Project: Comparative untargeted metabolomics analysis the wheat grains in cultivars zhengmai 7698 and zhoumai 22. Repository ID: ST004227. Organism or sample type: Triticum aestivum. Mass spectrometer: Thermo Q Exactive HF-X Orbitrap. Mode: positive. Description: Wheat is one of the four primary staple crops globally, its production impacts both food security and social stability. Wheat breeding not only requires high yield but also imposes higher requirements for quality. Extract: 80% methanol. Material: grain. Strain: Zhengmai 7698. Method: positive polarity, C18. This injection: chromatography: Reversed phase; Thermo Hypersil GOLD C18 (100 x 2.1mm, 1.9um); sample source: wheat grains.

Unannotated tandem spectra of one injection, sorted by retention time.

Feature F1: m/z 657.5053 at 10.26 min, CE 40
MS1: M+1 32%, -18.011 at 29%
                M/Z  Relative intensity
             67.055                   2
             73.054                   3
             73.057                   2
             80.948                   4
            232.968                   2
            233.076                   6
            300.938                   2
            300.979                   8
            319.225                   2
            570.986                   2
            657.514                 100

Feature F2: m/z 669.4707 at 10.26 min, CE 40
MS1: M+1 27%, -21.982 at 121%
                M/Z  Relative intensity
             67.055                   2
             69.070                   1
             95.085                   2
            182.136                   1
            272.774                   2
            300.939                   2
            300.987                   3
            317.208                   5
            363.876                   2
            373.236                   2
            669.466                 100

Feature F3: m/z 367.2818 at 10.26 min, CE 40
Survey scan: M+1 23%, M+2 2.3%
                M/Z  Relative intensity
             62.485                   1
            300.938                   1
            300.979                   2
            367.282                 100

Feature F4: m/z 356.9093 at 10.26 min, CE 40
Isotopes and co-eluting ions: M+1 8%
                M/Z  Relative intensity
             73.047                  10
             90.977                 100
             91.058                   7
            107.053                   4
            220.935                  55
            270.977                   3
            287.007                   5
            288.922                  64
            300.954                   4
            325.212                   2
            342.996                   4

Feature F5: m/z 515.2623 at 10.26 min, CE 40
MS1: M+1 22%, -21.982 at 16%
                M/Z  Relative intensity
             64.978                   1
             90.977                  11
            106.951                   1
            137.060                   1
            142.939                  14
            158.964                   1
            207.772                   1
            217.920                   4
            217.945                   4
            226.952                   2
            237.235                   1
            242.926                   2
            300.944                   2
            395.312                   4
            431.868                   1
            435.308                   3
            447.324                   2
            515.262                 100

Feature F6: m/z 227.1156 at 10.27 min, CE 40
                M/Z  Relative intensity
             90.977                 100
            158.964                  19

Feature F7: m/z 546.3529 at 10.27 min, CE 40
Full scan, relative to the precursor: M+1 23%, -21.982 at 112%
                M/Z  Relative intensity
             57.034                   8
             57.071                  26
             67.055                   5
             69.070                   5
             71.074                   6
             71.086                  19
             81.070                   8
             85.102                  10
             86.097                  44
             95.086                  10
             97.101                   5
            104.107                   8
            109.101                   5
            146.982                  79
            233.076                  10
            341.305                  26
            487.279                 100
            488.282                   6

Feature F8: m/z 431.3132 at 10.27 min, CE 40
                M/Z  Relative intensity
             90.977                 100
            158.964                  40
            226.951                  95
            227.955                   4
            431.312                  20

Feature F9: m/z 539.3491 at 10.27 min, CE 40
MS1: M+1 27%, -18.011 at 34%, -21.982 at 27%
                M/Z  Relative intensity
             57.071                   2
             59.925                   2
            214.242                   9
            227.061                   5
            245.070                   4
            256.264                   3
            263.081                   2
            281.296                   9
            282.274                  24
            282.305                   3
            283.281                  47
            284.285                  16
            299.306                   9
            300.309                  13
            300.951                   2
            301.312                   4
            409.285                   7
            539.347                 100

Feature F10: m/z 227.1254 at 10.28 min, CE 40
                M/Z  Relative intensity
             90.977                 100
            158.964                  18
            214.557                   2
            227.125                   4

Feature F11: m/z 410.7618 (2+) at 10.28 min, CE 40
                M/Z  Relative intensity
             81.070                  18
             86.097                  48
             93.070                  10
             95.086                  15
             97.065                  12
            125.000                  15
            163.016                  17
            214.112                  24
            317.180                  11
            319.194                 100
            320.198                  15
            337.205                  75
            338.208                  11
            339.220                  14
            393.355                  14
            502.329                  76
            503.334                  20
            504.343                  16

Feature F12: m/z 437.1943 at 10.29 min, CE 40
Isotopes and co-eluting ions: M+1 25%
                M/Z  Relative intensity
             90.977                  13
             95.086                   1
            300.949                   4
            300.990                   2
            301.211                  25
            302.214                   2
            303.119                   1
            369.198                   5
            371.049                   1
            437.191                 100

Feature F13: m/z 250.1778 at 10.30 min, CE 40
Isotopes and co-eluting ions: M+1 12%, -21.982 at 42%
                M/Z  Relative intensity
             80.002                   1
             90.977                   2
            137.039                   1
            195.082                   1
            217.201                   1
            217.237                   3
            250.177                 100

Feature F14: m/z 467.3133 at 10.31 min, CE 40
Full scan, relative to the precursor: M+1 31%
                M/Z  Relative intensity
             51.921                   2
             51.925                   2
             64.978                   1
             67.055                   1
            109.101                   1
            194.935                   1
            262.923                   2
            300.961                   2
            330.909                   1
            421.306                   1
            435.320                   1
            467.310                 100

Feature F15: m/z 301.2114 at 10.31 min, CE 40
                M/Z  Relative intensity
            164.108                   1
            245.079                   2
            269.063                   1
            270.278                   3
            301.211                 100

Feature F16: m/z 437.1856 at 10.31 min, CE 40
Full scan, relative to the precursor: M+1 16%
                M/Z  Relative intensity
             90.977                  37
            158.964                   4
            300.962                   4
            301.211                 100
            302.215                   5
            369.199                  19
            437.192                  92

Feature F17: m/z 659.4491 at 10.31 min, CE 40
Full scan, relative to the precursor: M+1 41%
                M/Z  Relative intensity
             73.090                   1
             95.086                   2
            142.964                   2
            214.047                   3
            214.073                  26
            233.076                   2
            239.173                   2
            300.977                   6
            347.179                   6
            361.842                   2
            385.233                   3
            403.208                   3
            659.444                 100

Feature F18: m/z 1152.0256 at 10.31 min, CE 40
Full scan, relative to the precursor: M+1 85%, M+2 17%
                M/Z  Relative intensity
            300.969                  51
            559.516                 100
            730.661                  19

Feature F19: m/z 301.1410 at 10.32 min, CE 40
                M/Z  Relative intensity
            245.080                   2
            301.142                 100

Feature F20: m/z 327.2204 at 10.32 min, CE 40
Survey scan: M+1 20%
                M/Z  Relative intensity
             56.965                  18
             56.968                   2
             71.951                   3
            215.850                   3
            295.194                  19
            313.205                 100
            314.209                   8
            327.221                  11

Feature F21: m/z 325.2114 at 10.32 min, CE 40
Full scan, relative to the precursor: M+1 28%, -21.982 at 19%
                M/Z  Relative intensity
             56.966                   2
             62.061                   1
             62.983                   1
             64.978                   1
             81.071                   1
            216.076                   1
            223.077                   1
            293.179                   2
            300.961                   7
            311.188                   3
            311.227                   1
            325.211                 100

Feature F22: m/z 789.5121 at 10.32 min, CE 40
                M/Z  Relative intensity
             60.082                   5
             71.074                   3
             86.097                  23
             87.100                   5
             98.984                   2
            125.000                  20
            184.073                 100
            185.077                  21
            186.078                  11

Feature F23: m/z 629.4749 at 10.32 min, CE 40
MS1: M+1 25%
                M/Z  Relative intensity
             55.055                  29
             57.070                  45
             67.055                  42
             69.939                  70
             69.943                  72
             79.055                  40
             81.070                  66
             90.977                  42
             95.086                  31
            104.107                  33
            109.102                  40
            149.133                  34
            288.922                  60
            300.977                 100
            317.209                  96
            387.109                  37
            394.741                  32
            406.219                  35

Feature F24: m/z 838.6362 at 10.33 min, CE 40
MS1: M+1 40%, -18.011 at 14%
                M/Z  Relative intensity
             81.070                   2
             86.097                   3
             90.977                   2
            146.982                   3
            184.073                   6
            300.942                   5
            300.985                   6
            418.890                   2
            528.316                   2
            710.765                   4
            838.639                 100

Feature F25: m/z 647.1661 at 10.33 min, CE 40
                M/Z  Relative intensity
             90.977                   7
            145.028                   2
            177.055                   5
            301.211                 100
            335.167                   2
            335.219                   3
            369.199                   9
            507.367                   4
            559.397                  10
            579.433                  23
            629.476                   6
            647.166                  16

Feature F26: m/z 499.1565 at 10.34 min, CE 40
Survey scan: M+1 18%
                M/Z  Relative intensity
             90.977                 100
            158.964                  15
            220.935                   3
            226.952                  37
            300.975                   4
            301.212                  23
            431.169                  88
            432.177                   2
            499.156                  25

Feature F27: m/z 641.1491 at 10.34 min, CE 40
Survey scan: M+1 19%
                M/Z  Relative intensity
             90.977                  89
             95.110                   3
            119.969                   3
            158.965                  13
            173.848                   3
            207.953                   3
            226.952                  27
            275.018                   3
            300.973                  23
            301.182                   3
            301.211                 100
            302.215                   4
            317.359                   3
            369.200                  15
            437.186                  73
            438.192                   5
            573.418                  13
            602.487                   4

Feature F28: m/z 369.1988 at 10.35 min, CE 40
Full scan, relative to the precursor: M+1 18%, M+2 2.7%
                M/Z  Relative intensity
             90.977                  17
            301.211                 100
            302.215                   5

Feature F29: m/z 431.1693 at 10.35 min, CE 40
                M/Z  Relative intensity
             90.977                 100
            158.964                  18
            213.791                   8
            226.952                  42
            301.212                  22
            363.181                   3
            431.169                  22

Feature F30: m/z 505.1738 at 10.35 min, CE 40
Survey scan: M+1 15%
                M/Z  Relative intensity
             55.055                   4
             56.048                   3
             56.051                   4
             71.074                   5
             81.070                   4
             86.097                  16
             90.977                  56
            125.000                   4
            158.965                  11
            163.016                   7
            167.056                   3
            226.952                   6
            300.939                   4
            300.981                   6
            301.212                 100
            301.251                   4
            369.198                  44
            437.186                  56

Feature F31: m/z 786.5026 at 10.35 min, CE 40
                M/Z  Relative intensity
             60.082                   4
             71.074                   2
             86.097                  22
             98.985                   3
            125.000                  19
            184.073                 100
            214.209                   2

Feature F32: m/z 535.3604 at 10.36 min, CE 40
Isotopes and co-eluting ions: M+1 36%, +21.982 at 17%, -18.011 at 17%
                M/Z  Relative intensity
             57.071                   2
             81.071                   2
             95.086                   2
            104.108                   2
            184.075                   2
            251.139                   2
            280.264                   3
            282.281                   4
            300.944                   2
            300.983                   2
            329.089                  74
            330.092                   4
            347.100                   2
            535.362                 100

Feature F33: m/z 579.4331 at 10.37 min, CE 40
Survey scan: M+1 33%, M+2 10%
                M/Z  Relative intensity
            301.211                 100
            302.215                   4
            579.435                   9

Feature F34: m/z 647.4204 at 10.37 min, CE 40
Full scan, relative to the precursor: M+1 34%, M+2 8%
                M/Z  Relative intensity
             90.976                   8
            214.958                   5
            301.211                 100
            302.214                   5
            369.199                   9
            559.398                   4
            579.434                  22
            580.434                   3

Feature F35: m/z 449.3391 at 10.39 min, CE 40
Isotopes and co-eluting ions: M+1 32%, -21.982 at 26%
                M/Z  Relative intensity
            214.179                   1
            214.218                   6
            300.958                   2
            449.344                 100

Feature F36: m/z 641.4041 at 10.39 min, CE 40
                M/Z  Relative intensity
             73.048                   1
             83.900                   2
             90.977                  56
             95.086                   3
            106.128                   2
            158.965                   5
            226.952                   8
            300.963                  15
            301.212                  69
            302.214                   6
            307.310                   2
            369.199                   6
            437.186                  27
            438.189                   4
            573.419                  12
            592.383                   2
            641.404                 100

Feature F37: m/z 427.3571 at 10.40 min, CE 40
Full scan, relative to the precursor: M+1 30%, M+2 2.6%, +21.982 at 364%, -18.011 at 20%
                M/Z  Relative intensity
             67.055                  12
             69.071                  17
             80.948                  12
             81.070                  42
             83.086                  15
             93.070                  13
             95.086                  41
             97.065                 100
            107.086                  13
            109.065                  90
            109.102                  32
            121.101                  13
            123.081                  13
            137.133                  20
            271.206                  26
            299.237                  17
            409.346                  29
            427.361                  93

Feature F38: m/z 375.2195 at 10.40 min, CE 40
                M/Z  Relative intensity
             77.009                   5
            279.217                   8
            295.212                   5
            297.228                   9
            307.135                   3
            309.151                   5
            311.167                   3
            315.238                  58
            316.240                   2
            327.163                   3
            329.178                  19
            329.252                   9
            333.248                 100
            334.251                   5
            343.192                   2
            347.188                  10
            347.264                  12

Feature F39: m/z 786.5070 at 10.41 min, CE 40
                M/Z  Relative intensity
             60.082                   4
             71.074                   2
             86.097                  22
             98.985                   2
            125.000                  18
            184.073                 100

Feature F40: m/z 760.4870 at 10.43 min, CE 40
                M/Z  Relative intensity
             60.082                   4
             71.074                   2
             86.097                  23
            124.938                   6
            125.000                  17
            184.073                 100
            185.077                   4
            214.076                   2
            437.204                  14

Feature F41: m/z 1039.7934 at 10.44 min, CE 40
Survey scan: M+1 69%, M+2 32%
                M/Z  Relative intensity
            188.045                   7
            215.971                  10
            215.997                  25
            300.969                  10
            344.353                   3
            399.937                   3
            447.287                 100
            542.854                   4
            761.483                   5
            992.559                   4

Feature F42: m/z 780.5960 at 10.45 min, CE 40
                M/Z  Relative intensity
             60.081                   4
             67.055                   3
             71.073                   4
             81.070                   3
             86.097                  30
             95.086                   3
            125.000                  19
            146.982                  15
            184.073                 100
            185.076                   2
            597.484                   7
            721.476                   6

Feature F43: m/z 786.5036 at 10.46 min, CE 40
                M/Z  Relative intensity
             60.082                   4
             71.074                   2
             86.097                  22
             98.985                   2
            125.000                  18
            184.073                 100

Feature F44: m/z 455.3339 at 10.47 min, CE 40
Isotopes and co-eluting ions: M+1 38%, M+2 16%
                M/Z  Relative intensity
             50.591                   2
             50.594                   2
            300.973                   1
            455.334                 100

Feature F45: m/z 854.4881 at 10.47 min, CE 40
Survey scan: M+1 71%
                M/Z  Relative intensity
             81.071                  10
            124.938                  35
            167.979                  47
            185.991                  13
            186.815                   9
            214.763                  42
            214.790                  61
            242.276                   9
            283.019                  20
            300.957                  29
            301.787                   8
            327.226                  10
            441.238                   9
            461.211                  10
            504.248                   8
            671.630                   8
            786.502                 100
            787.508                  10

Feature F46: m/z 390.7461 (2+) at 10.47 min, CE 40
                M/Z  Relative intensity
             57.071                  27
            123.044                  25
            136.931                  74
            149.023                 100
            149.060                  26
            154.942                  73
            172.953                  39
            197.984                  23
            210.968                  48
            214.762                  41
            228.979                  29
            313.205                  29
            319.195                  30
            455.186                  44
            457.203                  39
            473.198                  91
            475.212                  82
            476.218                  22

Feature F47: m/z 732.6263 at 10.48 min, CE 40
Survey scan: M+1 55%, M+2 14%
                M/Z  Relative intensity
             60.081                   3
             86.097                  20
             98.984                   2
            125.000                  16
            184.074                 100
            185.076                   2
            306.277                  29
            449.339                  20

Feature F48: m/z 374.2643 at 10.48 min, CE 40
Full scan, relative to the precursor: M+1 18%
                M/Z  Relative intensity
             69.070                   2
             73.047                   4
             81.070                   3
             90.977                 100
             91.058                   4
            123.044                   6
            214.975                   4
            306.276                  12
            315.237                   6
            329.177                   3
            333.249                   9
            360.029                   5
            361.028                   2

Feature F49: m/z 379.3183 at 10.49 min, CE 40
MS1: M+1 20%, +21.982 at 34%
                M/Z  Relative intensity
             76.007                   1
             76.936                   1
             90.977                   1
             95.086                   1
            106.951                   2
            131.002                   1
            174.939                   1
            184.955                   1
            214.859                   1
            214.897                   4
            214.932                   2
            214.964                   1
            238.756                   1
            300.956                   3
            308.195                   1
            311.130                   1
            379.320                 100

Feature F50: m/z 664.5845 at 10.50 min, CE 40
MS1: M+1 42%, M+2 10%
                M/Z  Relative intensity
             57.071                   8
             60.045                   4
             63.002                   3
             64.025                   4
            184.073                   5
            300.966                  20
            306.277                  12
            327.077                   7
            351.214                   6
            381.298                 100
            382.301                   5
            383.147                   4
            440.206                   5
            608.397                   7

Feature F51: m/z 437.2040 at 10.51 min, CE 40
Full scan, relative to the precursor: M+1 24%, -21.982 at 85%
                M/Z  Relative intensity
             90.977                   5
            124.938                   7
            180.964                   1
            300.956                   1
            301.172                   1
            301.212                  14
            302.215                   1
            307.280                   2
            369.199                   2
            405.276                   4
            437.201                 100

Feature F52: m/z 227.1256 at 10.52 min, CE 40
                M/Z  Relative intensity
             90.977                 100
            158.964                  18

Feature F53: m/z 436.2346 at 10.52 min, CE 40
                M/Z  Relative intensity
             90.977                  17
            124.938                  37
            152.947                   6
            170.959                   4
            180.965                   5
            198.975                   2
            214.266                  26
            300.944                   3
            300.985                   3
            301.211                  49
            303.120                   3
            306.236                   2
            306.277                 100
            306.318                   2
            307.278                   8
            369.199                   7
            405.276                   7

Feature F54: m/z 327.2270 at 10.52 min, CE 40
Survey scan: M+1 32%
                M/Z  Relative intensity
             56.966                   3
             57.071                   1
            295.195                   2
            296.043                   1
            300.939                   1
            300.980                   1
            310.312                   1
            313.205                  10
            314.207                   1
            327.227                 100

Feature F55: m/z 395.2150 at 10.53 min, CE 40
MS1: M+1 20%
                M/Z  Relative intensity
             81.070                   3
             90.977                   8
            327.227                 100
            328.230                   9

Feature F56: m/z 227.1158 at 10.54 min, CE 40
                M/Z  Relative intensity
             90.977                 100
            158.964                  18

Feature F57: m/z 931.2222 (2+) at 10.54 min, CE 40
                M/Z  Relative intensity
            150.581                   1
            176.643                   1
            207.611                   1
            289.406                   1
            300.976                   5
            312.515                   1
            333.204                   1
            348.264                   1
            471.582                   1
            608.523                   1
            635.466                   2
            651.465                   3
            709.419                   1
            709.533                   1
            760.614                   1
            931.225                 100
           1103.393                   1
           1103.951                   1

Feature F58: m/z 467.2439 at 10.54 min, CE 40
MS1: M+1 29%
                M/Z  Relative intensity
             51.915                   4
             57.071                   8
             64.979                   2
             67.056                   2
             71.087                   4
             85.103                   2
            109.103                   2
            214.172                   5
            242.284                   2
            262.922                   2
            435.360                  76
            453.371                   4
            467.244                 100

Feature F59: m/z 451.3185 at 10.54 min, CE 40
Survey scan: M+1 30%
                M/Z  Relative intensity
             64.978                   1
             90.977                   1
            191.069                   1
            246.944                   1
            300.943                   1
            300.984                   1
            451.317                 100

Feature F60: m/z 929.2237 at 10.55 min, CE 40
                M/Z  Relative intensity
             67.055                   8
             79.055                   4
             81.070                   8
             95.086                   5
            109.101                   3
            192.856                   3
            300.933                   6
            300.984                   7
            301.057                   3
            316.235                   3
            353.230                   7
            354.239                   3
            929.226                 100

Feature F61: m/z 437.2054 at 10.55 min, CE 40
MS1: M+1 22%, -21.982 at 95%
                M/Z  Relative intensity
             64.978                   2
             90.977                   2
            124.938                   6
            180.964                   1
            300.974                   1
            301.212                   4
            307.279                   1
            369.198                   1
            405.276                   3
            437.202                 100

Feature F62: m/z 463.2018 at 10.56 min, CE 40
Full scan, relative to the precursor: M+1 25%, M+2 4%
                M/Z  Relative intensity
             90.974                  12
             90.981                  10
            327.227                 100
            328.231                   8
            395.214                  12
            463.198                   2

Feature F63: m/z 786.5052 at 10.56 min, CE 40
                M/Z  Relative intensity
             60.082                   3
             86.097                  19
            125.000                  16
            184.073                 100

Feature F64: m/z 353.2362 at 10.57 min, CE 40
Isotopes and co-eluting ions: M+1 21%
                M/Z  Relative intensity
             56.965                  17
             56.968                   2
             71.952                   3
            110.976                   4
            128.986                   2
            214.780                   2
            321.210                  67
            322.213                   6
            339.220                 100
            340.223                   9

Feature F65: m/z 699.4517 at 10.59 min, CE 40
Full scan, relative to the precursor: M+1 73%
                M/Z  Relative intensity
             90.977                   4
            300.952                   3
            327.227                 100
            328.231                   5
            395.215                   5
            631.466                  20
            632.468                   3

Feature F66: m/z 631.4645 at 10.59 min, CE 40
                M/Z  Relative intensity
             81.070                   2
            300.972                   3
            327.227                 100
            328.232                   4
            375.252                   2

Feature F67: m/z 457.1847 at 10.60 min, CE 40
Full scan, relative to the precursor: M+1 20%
                M/Z  Relative intensity
             67.055                   2
             90.977                 100
            120.966                   2
            136.931                   2
            300.979                   7
            327.227                  46
            328.233                   3
            337.273                   3
            389.198                  20
            457.182                  56

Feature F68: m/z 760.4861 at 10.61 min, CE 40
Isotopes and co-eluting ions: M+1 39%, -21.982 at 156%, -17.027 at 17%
                M/Z  Relative intensity
             60.082                   4
             71.074                   2
             86.097                  20
            124.938                  30
            125.000                  17
            142.948                   7
            184.073                 100
            185.077                   4
            198.974                   2
            430.210                   3
            437.204                  72
            438.207                   4
            448.219                   2
            461.206                   2
            760.481                  41

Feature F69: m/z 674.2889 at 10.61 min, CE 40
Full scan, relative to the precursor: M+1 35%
                M/Z  Relative intensity
             64.978                   5
             74.975                   6
            124.999                   6
            184.075                  10
            300.939                  10
            300.980                  29
            440.403                   9
            674.295                 100

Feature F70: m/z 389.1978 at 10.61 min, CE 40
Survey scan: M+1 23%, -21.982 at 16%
                M/Z  Relative intensity
             73.048                   4
            108.011                   2
            184.889                   2
            287.010                   3
            300.965                  21
            332.771                   2
            334.221                   2
            357.068                   7
            389.198                 100

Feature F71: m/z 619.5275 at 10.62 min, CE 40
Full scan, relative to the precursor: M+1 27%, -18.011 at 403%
                M/Z  Relative intensity
             50.975                  19
             55.055                  21
             67.055                  23
             69.071                  35
            226.752                  21
            300.945                 100
            300.988                  56
            310.312                  57
            573.490                  23

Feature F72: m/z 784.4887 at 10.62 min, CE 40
                M/Z  Relative intensity
             60.082                   4
             71.074                   2
             86.097                  21
             98.985                   2
            124.938                   3
            125.000                  17
            184.073                 100
            185.077                   4

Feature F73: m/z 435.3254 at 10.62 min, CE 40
                M/Z  Relative intensity
            214.288                  78
            214.328                 100
            300.964                  47

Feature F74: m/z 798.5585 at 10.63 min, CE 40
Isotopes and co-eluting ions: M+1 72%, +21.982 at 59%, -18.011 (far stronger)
                M/Z  Relative intensity
             60.081                   4
             71.074                   2
             86.097                  24
            104.108                   3
            125.000                  17
            184.073                 100
            217.103                   4
            798.563                  10
